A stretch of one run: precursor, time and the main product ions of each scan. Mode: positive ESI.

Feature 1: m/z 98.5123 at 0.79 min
90.5255; I=999
96.5055; I=562
98.5117; I=890

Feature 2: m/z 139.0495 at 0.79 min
84.9594; I=337
84.9748; I=152
102.9690; I=49
110.1004; I=182
116.9693; I=164
120.9783; I=112
121.0402; I=322
121.0570; I=194
123.0203; I=158
139.0506; I=999

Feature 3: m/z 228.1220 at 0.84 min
95.0443; I=444
103.8564; I=452
105.0328; I=615
115.0974; I=444
115.1508; I=580
116.0742; I=282
118.0811; I=478
141.0891; I=427
149.0588; I=768
151.0710; I=512
183.1128; I=999
184.1059; I=487
191.1391; I=393
204.9575; I=461
211.0990; I=359
211.1655; I=359

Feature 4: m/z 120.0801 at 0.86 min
84.9594; I=80
102.0310; I=144
102.0612; I=184
103.0557; I=171
120.0822; I=999

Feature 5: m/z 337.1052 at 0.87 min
74.9758; I=84
134.0457; I=999
143.1058; I=661
166.0796; I=267
205.0970; I=633
207.1348; I=887
215.0863; I=774
223.1045; I=858
233.0747; I=563
269.8548; I=605
312.9470; I=732
319.2737; I=394
327.1470; I=830

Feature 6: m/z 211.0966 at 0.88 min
83.0198; I=378
98.9937; I=370
105.0354; I=362
135.0811; I=299
138.8875; I=543
148.0007; I=519
149.0585; I=967
151.0392; I=999
165.9592; I=448
169.0802; I=417
175.1121; I=566
177.0537; I=433
195.1242; I=488
211.0997; I=559

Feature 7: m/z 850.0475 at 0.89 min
233.0807; I=384
267.1153; I=320
287.0967; I=359
299.9325; I=301
337.9571; I=288
339.9298; I=314
359.9385; I=371
439.9804; I=295
450.9945; I=352
533.1392; I=346
591.1848; I=320
649.8653; I=397
678.9795; I=288
707.4832; I=282
804.7683; I=320
807.9962; I=999
809.0103; I=474
850.0496; I=487

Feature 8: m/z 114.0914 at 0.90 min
97.0276; I=46
114.0921; I=999

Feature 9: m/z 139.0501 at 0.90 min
84.9583; I=685
95.0889; I=642
97.0687; I=685
102.9681; I=756
102.9891; I=742
105.0755; I=613
120.9826; I=942
121.0368; I=956
121.1029; I=699
122.0323; I=999
131.0270; I=870
131.9708; I=756
137.1313; I=328
139.0479; I=628

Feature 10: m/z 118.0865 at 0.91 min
117.1282; I=137
117.9558; I=173
118.0660; I=333
118.0853; I=999

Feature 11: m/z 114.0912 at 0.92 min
96.9610; I=87
114.0919; I=999

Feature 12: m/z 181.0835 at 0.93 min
77.0871; I=442
97.9678; I=572
109.1055; I=550
113.9656; I=637
119.0487; I=550
131.9753; I=463
134.9841; I=398
136.0785; I=413
139.0680; I=376
139.9814; I=420
140.0355; I=413
141.9582; I=999
152.9853; I=340
159.9695; I=601
162.0083; I=478
163.1109; I=391
163.9370; I=463
177.9769; I=572

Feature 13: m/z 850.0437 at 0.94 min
175.9839; I=231
231.9076; I=246
249.9307; I=217
250.9059; I=217
262.1126; I=217
318.1840; I=251
357.9460; I=241
431.9403; I=217
501.0025; I=217
560.8521; I=300
568.0215; I=231
592.9986; I=300
635.0312; I=369
675.9758; I=384
740.7980; I=261
747.9248; I=221
808.0035; I=999
850.0380; I=374

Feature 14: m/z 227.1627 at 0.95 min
99.0787; I=205
105.0345; I=242
118.9771; I=246
129.0750; I=246
146.9577; I=233
149.0602; I=999
150.0903; I=224
159.9651; I=233
167.1033; I=214
181.0517; I=374
183.1079; I=251
187.9043; I=324
193.0816; I=283
209.0733; I=228
209.1510; I=246
211.0993; I=237
216.0757; I=233
227.1617; I=292

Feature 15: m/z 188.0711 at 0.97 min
90.9856; I=409
125.0994; I=527
126.9742; I=307
128.9576; I=551
132.0987; I=378
143.1126; I=999
143.9965; I=354
146.0604; I=385
170.0665; I=322
171.0089; I=275
175.0279; I=126
186.0883; I=354
188.0731; I=739

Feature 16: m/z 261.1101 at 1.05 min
144.0776; I=285
162.0361; I=265
163.0727; I=305
169.0698; I=235
197.1357; I=245
199.1000; I=345
207.1318; I=315
209.1575; I=265
217.1319; I=175
227.1610; I=380
228.1658; I=260
233.0533; I=165
243.1398; I=280
261.1106; I=999

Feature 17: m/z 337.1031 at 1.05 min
114.0908; I=280
114.1057; I=318
225.1251; I=325
227.0921; I=267
237.0306; I=223
265.1499; I=242
275.0391; I=305
319.1208; I=496
334.8068; I=274
335.1342; I=83
337.1002; I=999

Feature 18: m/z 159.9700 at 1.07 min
96.9668; I=250
99.0827; I=508
113.0569; I=379
113.0929; I=532
113.9638; I=314
116.9969; I=379
117.9536; I=274
117.9925; I=274
119.9723; I=556
123.0820; I=653
125.0594; I=999
125.0927; I=532
131.9801; I=483
132.9546; I=298
141.0927; I=427
159.9687; I=322

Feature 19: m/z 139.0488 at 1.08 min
84.9601; I=648
102.9714; I=596
106.0355; I=175
116.9733; I=412
120.9804; I=736
121.0398; I=999
132.9913; I=535
139.0495; I=526

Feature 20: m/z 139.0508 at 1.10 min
84.9619; I=345
102.9689; I=999
116.9625; I=327
120.9782; I=327
121.0365; I=389
121.8346; I=130
129.9891; I=179

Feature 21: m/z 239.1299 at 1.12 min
105.0348; I=423
108.0511; I=347
117.0894; I=423
163.0749; I=999
164.0796; I=533
175.1147; I=415
179.0750; I=390
189.0369; I=550
199.0916; I=406
221.1460; I=457
222.1256; I=406
239.1300; I=567

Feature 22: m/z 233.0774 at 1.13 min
84.0792; I=47
155.0725; I=101
163.0194; I=113
164.0745; I=170
168.0065; I=140
173.0844; I=47
188.0978; I=128
191.9810; I=66
192.9767; I=71
197.1218; I=106
199.1299; I=98
204.0789; I=89
207.0546; I=81
211.2260; I=96
215.1369; I=192
217.1055; I=113
218.1525; I=155
233.0779; I=999

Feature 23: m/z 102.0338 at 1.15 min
79.0184; I=828
88.0262; I=999
97.0270; I=695

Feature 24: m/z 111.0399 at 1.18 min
87.0044; I=666
88.0241; I=647
96.0080; I=860
97.0295; I=518
99.0122; I=999
100.0308; I=583

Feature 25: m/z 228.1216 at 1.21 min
105.0368; I=378
109.0640; I=340
117.0765; I=442
127.1112; I=397
141.9641; I=500
148.9720; I=333
149.0602; I=692
150.0708; I=327
151.1467; I=403
164.9235; I=320
165.0895; I=314
173.1446; I=250
183.1148; I=717
191.1446; I=365
204.9659; I=384
211.1031; I=577
211.1480; I=340
228.1217; I=999

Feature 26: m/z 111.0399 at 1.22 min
87.0025; I=846
91.0273; I=999
97.0099; I=527
97.0275; I=860
98.0189; I=846
98.8572; I=347
108.0242; I=708
109.0328; I=749

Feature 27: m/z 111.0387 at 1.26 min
74.9740; I=590
87.0025; I=908
87.0748; I=363
99.0134; I=999

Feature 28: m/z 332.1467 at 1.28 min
105.0347; I=244
149.0610; I=999
155.0824; I=268
193.1285; I=202
203.0379; I=182
209.1221; I=103
316.1339; I=149
330.0511; I=99

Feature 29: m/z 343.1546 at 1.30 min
105.0366; I=495
114.0887; I=460
163.0767; I=999
167.1778; I=487
178.0814; I=434
215.9530; I=495
247.1695; I=547
259.0767; I=278
268.0257; I=374
273.0579; I=391
273.1827; I=313
293.0657; I=313
299.0722; I=330
302.0223; I=304
316.1093; I=295
320.9594; I=643
333.6728; I=547
341.2614; I=374

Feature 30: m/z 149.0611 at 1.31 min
87.0433; I=255
89.0092; I=385
91.0501; I=250
104.0550; I=375
105.0286; I=220
112.9935; I=265
128.0562; I=315
130.9723; I=345
132.0781; I=175
149.0576; I=999

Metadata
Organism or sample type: Homo sapiens
Acquired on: maXis
Study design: Skin swabs from a single volunteer were collected at psoriasis lesions and at nearby healthy skin to compare skin metabolites. The design is a pilot observational comparison of lesional versus healthy skin, with blanks and empty swabs.
This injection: extract: ethanol-water (1:1); method: C18 reverse phase, ESI positive, maXis; material: skin swab; clinical group: healthy
Data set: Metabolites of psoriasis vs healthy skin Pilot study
